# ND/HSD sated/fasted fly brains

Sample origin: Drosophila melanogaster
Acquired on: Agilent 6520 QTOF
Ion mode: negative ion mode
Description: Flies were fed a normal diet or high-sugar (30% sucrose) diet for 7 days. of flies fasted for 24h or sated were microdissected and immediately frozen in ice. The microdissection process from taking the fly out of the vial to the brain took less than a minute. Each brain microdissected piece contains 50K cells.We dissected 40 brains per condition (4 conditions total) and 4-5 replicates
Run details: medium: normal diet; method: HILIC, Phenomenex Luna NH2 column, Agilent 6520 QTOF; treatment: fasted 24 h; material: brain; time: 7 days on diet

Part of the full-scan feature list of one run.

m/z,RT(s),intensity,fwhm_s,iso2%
212.914,1704,1.0e3,6,-
372.867,1704,8.9e2,35,-
544.845,1704,7.2e2,32,-
291.083,1706,1.2e3,26,-
595.786,1706,1.1e3,34,-
196.907,1706,1.1e3,22,-
330.915,1707,1.2e3,120,-
358.883,1707,8.1e2,21,-
958.976,1707,7.0e2,45,-
208.069,1709,1.5e3,48,-
339.898,1709,1.2e3,52,-
550.768,1709,6.8e2,21,-
285.099,1710,1.2e3,58,-
209.070,1710,7.9e2,22,-
630.797,1710,7.4e2,23,-
413.869,1711,1.7e3,7,-
379.908,1711,8.7e2,44,-
312.980,1711,6.7e2,8,-
311.906,1712,1.8e3,94,-
354.856,1712,1.4e3,77,-
516.800,1713,7.8e2,11,-
374.849,1713,7.6e2,14,-
313.904,1714,7.5e2,9,-
366.889,1714,7.5e2,23,-
708.775,1715,6.8e2,76,-
596.813,1716,1.1e3,15,-
272.881,1716,9.6e2,64,-
734.769,1716,7.5e2,59,-
516.811,1717,6.4e2,15,-
537.805,1720,8.9e2,56,-
192.071,1720,6.3e2,53,-
120.038,1721,7.7e2,53,-
196.907,1723,1.2e3,11,-
272.878,1723,9.7e2,8,-
550.767,1723,6.7e2,29,-
380.905,1724,1.9e3,139,-
294.889,1724,1.9e3,33,-
198.955,1724,7.5e2,53,-
285.099,1725,1.5e3,30,-
283.264,1725,1.3e3,64,-
233.043,1725,9.5e2,19,-
254.905,1725,8.7e2,39,-
639.785,1725,8.7e2,21,-
168.964,1725,7.7e2,30,-
432.831,1725,6.8e2,27,-
596.806,1726,9.8e2,12,-
317.892,1726,8.6e2,20,-
313.908,1726,8.1e2,20,-
319.885,1726,7.5e2,14,-
195.032,1726,7.4e2,29,-
337.060,1726,6.5e2,10,-
150.937,1728,1.3e3,53,-
152.931,1728,9.6e2,46,-
596.813,1730,1.2e3,40,-
358.879,1730,1.0e3,33,-
138.934,1730,8.5e2,7,-
516.803,1730,8.0e2,8,-
1034.991,1730,6.3e2,58,-
253.021,1732,1.1e3,13,-
622.822,1732,9.8e2,62,-
272.884,1732,7.5e2,10,-
275.105,1732,6.5e2,16,-
724.487,1732,6.4e2,19,-
330.983,1733,8.1e2,17,-
291.089,1733,7.1e2,11,-
116.999,1733,6.8e2,18,-
413.823,1734,1.4e3,27,-
1030.012,1734,1.1e3,96,-
196.906,1734,1.0e3,5,-
199.170,1734,8.7e2,43,-
630.796,1734,7.0e2,25,-
353.861,1735,7.7e2,10,-
112.984,1735,6.3e2,5,-
413.874,1736,1.7e3,32,-
260.919,1736,1.4e3,39,-
379.909,1736,8.8e2,53,-
209.934,1736,8.6e2,54,-
194.903,1737,9.3e2,17,-
196.905,1738,1.1e3,25,-
554.814,1738,8.2e2,34,-
289.909,1738,6.5e2,7,-
477.840,1739,1.6e3,96,-
227.202,1739,8.5e2,61,-
366.888,1739,6.4e2,47,-
657.795,1740,9.1e2,19,-
209.068,1740,8.3e2,55,-
362.895,1740,6.6e2,43,-
259.920,1741,1.7e3,134,-
256.237,1741,6.8e2,11,-
380.969,1742,6.4e2,28,-
314.902,1743,1.3e3,129,-
212.911,1743,9.3e2,6,-
638.783,1744,1.6e3,118,-
431.838,1744,8.6e2,13,-
176.932,1745,8.6e2,25,-
434.970,1746,1.1e3,65,-
595.791,1746,9.1e2,13,-
193.055,1747,1.1e3,38,-
276.931,1747,7.8e2,59,-
639.787,1747,6.9e2,9,-
516.812,1747,6.6e2,8,-
173.076,1748,1.2e3,18,-
293.177,1748,1.1e3,39,-
141.017,1748,8.2e2,46,-
691.975,1749,1.3e3,18,-
285.096,1749,1.2e3,22,-
138.937,1749,1.1e3,96,-
1034.990,1749,8.2e2,123,-
254.907,1749,7.1e2,6,-
313.910,1749,6.5e2,17,-
312.983,1750,8.5e2,18,-
319.891,1751,7.0e2,7,-
358.878,1752,1.0e3,43,-
195.033,1752,7.0e2,12,-
287.910,1753,1.2e3,21,-
193.054,1753,1.1e3,44,-
417.072,1753,8.9e2,18,-
94.981,1753,8.4e2,26,-
434.096,1753,7.4e2,8,-
435.084,1754,1.7e3,35,-
214.913,1754,1.6e3,31,-
339.895,1754,9.8e2,16,-
198.956,1754,6.3e2,13,-
356.995,1755,1.2e3,76,-
233.044,1755,9.0e2,18,-
639.781,1755,8.9e2,43,-
285.048,1756,1.5e3,61,-
173.076,1756,1.1e3,98,-
212.915,1756,8.5e2,11,-
426.077,1756,7.3e2,9,-
538.944,1756,6.3e2,26,-
209.072,1757,9.8e2,9,-
640.777,1757,7.6e2,8,-
516.806,1757,6.9e2,8,-
432.834,1757,6.6e2,17,-
150.937,1758,1.4e3,28,-
313.905,1758,7.9e2,12,-
372.866,1758,7.3e2,20,-
700.789,1758,6.4e2,6,-
254.905,1759,1.1e3,9,-
287.913,1759,9.6e2,25,-
655.795,1759,9.5e2,59,-
272.879,1759,8.0e2,39,-
380.974,1759,6.6e2,20,-
655.788,1761,7.1e2,8,-
724.493,1761,6.4e2,9,-
658.792,1762,7.9e2,43,-
353.860,1763,8.6e2,31,-
554.820,1763,7.4e2,12,-
254.908,1763,7.3e2,9,-
356.848,1763,6.7e2,53,-
253.020,1764,1.1e3,71,-
400.863,1764,7.4e2,24,-
459.829,1764,6.6e2,42,-
212.911,1765,1.0e3,8,-
247.049,1765,8.8e2,22,-
176.929,1765,6.9e2,13,-
199.168,1766,7.6e2,23,-
194.936,1767,1.8e3,15,-
374.853,1767,1.0e3,70,-
958.970,1767,6.8e2,28,-
235.182,1768,1.1e3,9,-
152.931,1768,1.0e3,44,-
622.821,1769,8.2e2,34,-
413.823,1770,1.3e3,7,-
177.037,1770,9.3e2,13,-
171.138,1771,1.4e3,68,-
700.798,1771,7.7e2,19,-
116.998,1771,6.8e2,13,-
214.914,1772,1.3e3,4,-
235.180,1773,1.1e3,6,-
312.986,1773,7.9e2,9,-
260.921,1774,1.1e3,15,-
112.986,1774,6.8e2,15,-
285.099,1775,1.4e3,13,-
174.057,1775,9.8e2,33,-
724.482,1775,8.1e2,52,-
595.799,1775,7.4e2,7,-
413.874,1776,1.4e3,14,-
233.047,1776,1.0e3,22,-
313.910,1776,8.0e2,8,-
174.061,1776,7.6e2,21,-
760.770,1776,7.2e2,24,-
214.911,1777,1.4e3,7,-
287.911,1777,1.0e3,39,-
276.929,1777,7.3e2,28,-
129.092,1777,7.0e2,52,-
379.907,1778,8.6e2,20,-
254.904,1778,8.3e2,6,-
138.020,1778,6.3e2,14,-
177.041,1779,1.2e3,86,-
596.810,1779,9.9e2,14,-
134.973,1779,6.5e2,20,-
294.889,1780,1.8e3,69,-
285.048,1780,1.6e3,149,-
150.936,1780,1.3e3,71,-
235.181,1780,1.1e3,48,-
176.929,1780,8.6e2,6,-
313.904,1780,8.3e2,7,-
353.857,1780,8.0e2,21,-
209.935,1780,7.7e2,10,-
478.839,1780,7.0e2,12,-
198.957,1780,6.9e2,8,-
291.083,1780,6.3e2,9,-
337.060,1780,6.2e2,8,-
260.919,1781,1.1e3,85,-
272.881,1781,7.9e2,57,-
196.904,1782,1.1e3,59,-
293.177,1782,8.8e2,54,-
227.201,1782,7.9e2,30,-
442.868,1783,1.1e3,13,-
358.881,1783,1.0e3,30,-
560.806,1783,9.5e2,29,-
723.486,1784,1.2e3,6,-
176.931,1784,7.9e2,16,-
198.953,1785,9.3e2,30,-
312.980,1786,6.5e2,12,-
364.889,1787,1.1e3,38,-
330.991,1787,6.6e2,9,-
477.840,1788,1.3e3,96,-
520.845,1788,1.1e3,19,-
356.990,1788,1.1e3,6,-
372.868,1788,7.5e2,26,-
374.850,1788,6.3e2,10,-
137.934,1789,9.5e2,15,-
275.106,1791,6.3e2,53,-
319.886,1792,7.1e2,18,-
196.901,1796,8.0e2,9,-
195.033,1797,9.6e2,23,-
358.875,1799,1.2e3,7,-
502.840,1799,7.6e2,29,-
214.913,1800,1.2e3,65,-
209.068,1800,7.8e2,47,-
380.972,1801,7.3e2,22,-
560.805,1801,7.2e2,65,-
283.264,1802,1.6e3,196,-
356.994,1802,1.3e3,104,-
311.905,1802,1.2e3,38,-
247.046,1802,9.5e2,39,-
152.931,1802,8.7e2,29,-
174.058,1802,8.1e2,28,-
612.788,1802,8.0e2,5,-
312.984,1802,7.5e2,10,-
478.838,1802,6.5e2,20,-
356.845,1802,6.5e2,10,-
194.937,1803,1.6e3,5,-
120.038,1804,1.1e3,16,-
1030.013,1804,9.5e2,26,-
958.971,1804,9.1e2,37,-
212.912,1805,1.1e3,17,-
499.841,1806,1.1e3,62,-
478.834,1806,7.5e2,48,-
134.972,1806,6.9e2,16,-
177.041,1807,1.1e3,23,-
117.001,1807,7.4e2,13,-
372.863,1808,7.0e2,37,-
330.987,1808,6.3e2,34,-
968.995,1808,6.2e2,27,-
415.874,1810,1.3e3,98,-
595.792,1812,6.7e2,8,-
285.099,1813,1.6e3,42,-
233.047,1813,1.2e3,25,-
596.824,1814,7.7e2,10,-
639.783,1814,7.5e2,75,-
612.783,1814,6.9e2,19,-
168.961,1814,6.2e2,10,-
364.886,1815,9.2e2,7,-
254.904,1815,6.8e2,14,-
413.823,1816,9.3e2,11,-
710.975,1816,7.8e2,12,-
199.170,1816,6.8e2,19,-
313.909,1817,7.1e2,24,-
657.798,1817,6.9e2,8,-
379.912,1817,6.4e2,11,-
294.890,1818,1.3e3,26,-
287.910,1818,8.4e2,6,-
379.909,1818,8.0e2,58,-
171.138,1819,1.5e3,204,-
227.200,1819,8.4e2,8,-
194.937,1820,1.6e3,27,-
413.867,1820,1.2e3,10,-
520.848,1820,1.1e3,90,-
247.054,1820,7.5e2,9,-
682.790,1820,7.4e2,79,-
209.932,1820,6.6e2,20,-
152.935,1821,8.0e2,7,-
435.083,1825,1.4e3,31,-
417.077,1825,7.7e2,26,-
434.976,1825,6.7e2,7,-
374.853,1826,9.1e2,55,-
196.907,1826,8.5e2,6,-
413.874,1827,9.6e2,9,-
212.912,1828,7.6e2,8,-
318.887,1829,1.7e3,64,-
287.910,1830,8.0e2,21,-
116.998,1830,6.2e2,38,-
723.479,1831,1.0e3,69,-
235.184,1831,8.5e2,14,-
227.201,1831,6.9e2,21,-
196.902,1831,6.8e2,5,-
285.097,1833,1.3e3,10,-
311.905,1833,8.9e2,14,-
364.889,1833,8.2e2,17,-
177.041,1834,9.9e2,28,-
416.869,1834,9.2e2,15,-
1030.007,1834,8.6e2,12,-
199.169,1834,8.3e2,13,-
247.049,1834,8.1e2,13,-
212.916,1834,8.0e2,9,-
254.904,1834,7.2e2,30,-
724.484,1834,7.1e2,50,-
193.054,1835,1.1e3,57,-
209.070,1835,7.0e2,17,-
314.901,1836,1.0e3,22,-
176.931,1836,7.0e2,34,-
552.818,1837,1.2e3,137,-
458.833,1837,1.1e3,10,-
330.917,1837,1.1e3,49,-
196.907,1837,7.7e2,14,-
234.920,1838,1.7e3,9,-
455.835,1838,1.2e3,85,-
177.038,1838,9.0e2,16,-
233.047,1838,8.8e2,11,-
288.911,1839,1.8e3,16,-
260.921,1839,8.3e2,14,-
612.785,1839,6.9e2,30,-
723.985,1840,8.6e2,50,-
195.033,1840,7.4e2,27,-
235.181,1841,9.0e2,45,-
330.983,1841,7.0e2,11,-
194.939,1842,1.4e3,9,-
313.906,1842,7.7e2,13,-
416.874,1844,7.6e2,20,-
285.101,1845,1.5e3,10,-
577.813,1845,1.0e3,9,-
233.044,1847,9.8e2,5,-
1030.016,1847,8.3e2,25,-
141.015,1847,6.2e2,28,-
193.052,1849,8.9e2,13,-
94.981,1850,6.5e2,14,-
253.018,1852,8.4e2,8,-
413.875,1853,8.8e2,14,-
413.825,1854,7.2e2,8,-
227.202,1855,7.7e2,56,-
199.170,1855,7.5e2,26,-
233.042,1856,7.7e2,9,-
314.907,1857,7.7e2,8,-
353.855,1857,6.5e2,11,-
150.940,1858,7.3e2,11,-
364.893,1860,6.5e2,13,-
234.923,1861,1.7e3,74,-
270.883,1862,1.2e3,4,-
253.021,1863,1.0e3,102,-
196.908,1863,6.3e2,7,-
430.840,1864,9.3e2,11,-
311.907,1864,8.4e2,21,-
196.904,1867,7.8e2,12,-
413.872,1869,1.0e3,6,-
312.987,1870,9.1e2,9,-
330.913,1870,6.8e2,8,-
710.471,1870,6.6e2,36,-
233.044,1871,1.2e3,15,-
193.054,1871,1.1e3,19,-
138.940,1872,8.1e2,6,-
519.850,1873,1.1e3,12,-
120.038,1873,8.9e2,54,-
416.873,1874,9.3e2,32,-
1042.043,1874,6.4e2,37,-
577.818,1875,1.1e3,87,-
193.054,1876,1.0e3,55,-
478.832,1876,6.6e2,7,-
176.931,1876,6.5e2,32,-
143.108,1877,1.6e3,42,-
257.925,1877,1.4e3,118,-
314.901,1877,8.6e2,40,-
129.091,1877,8.0e2,12,-
969.004,1877,7.0e2,23,-
477.837,1878,7.9e2,24,-
502.836,1878,7.9e2,42,-
174.059,1878,7.5e2,42,-
270.881,1879,1.9e3,70,-
356.993,1879,1.1e3,39,-
358.879,1879,1.1e3,66,-
260.921,1879,9.2e2,58,-
254.907,1879,8.4e2,22,-
235.180,1880,1.1e3,20,-
1035.001,1880,7.2e2,8,-
807.991,1880,6.3e2,30,-
519.845,1881,1.4e3,16,-
272.883,1881,6.8e2,11,-
194.937,1882,1.3e3,8,-
209.067,1883,8.3e2,25,-
723.479,1884,9.6e2,103,-
312.980,1884,6.6e2,8,-
983.996,1885,1.6e3,53,-
150.934,1885,9.6e2,6,-
138.937,1885,7.8e2,64,-
141.016,1885,6.5e2,29,-
214.913,1887,1.1e3,112,-
152.931,1887,7.4e2,67,-
